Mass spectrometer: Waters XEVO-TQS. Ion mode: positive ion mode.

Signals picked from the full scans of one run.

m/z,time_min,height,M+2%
686.435,5.69,3.2e7,-
409.205,5.71,3.2e7,-
832.882,5.71,3.1e7,-
487.621,5.73,3.3e7,-
737.385,5.73,3.2e7,-
832.818,5.75,2.9e7,-
734.184,5.83,3.9e7,-
716.326,5.83,3.4e7,-
832.754,5.83,3.2e7,-
515.786,5.88,3.3e7,-
760.235,5.88,2.9e7,-
832.178,5.94,3.5e7,-
326.433,5.96,2.9e7,-
751.338,6.00,3.4e7,-
832.690,6.02,3.1e7,-
686.371,6.04,3.4e7,-
832.114,6.05,3.5e7,-
409.205,6.05,3.1e7,-
757.419,6.07,3.4e7,-
831.602,6.13,3.3e7,-
409.269,6.13,3.2e7,-
712.486,6.19,3.4e7,-
409.141,6.19,3.3e7,-
736.488,6.21,3.5e7,-
751.338,6.24,3.5e7,-
751.402,6.24,3.2e7,-
832.946,6.26,3.1e7,-
832.818,6.32,2.9e7,-
409.013,6.34,3.3e7,-
327.330,6.42,3.2e7,-
305.628,6.47,3.0e7,-
757.419,6.49,3.3e7,-
359.594,6.53,4.2e7,-
751.338,6.55,3.5e7,-
409.269,6.61,3.6e7,-
409.141,6.61,3.5e7,-
409.205,6.61,3.5e7,-
832.818,6.61,3.0e7,-
832.882,6.61,2.9e7,-
737.385,6.66,3.2e7,-
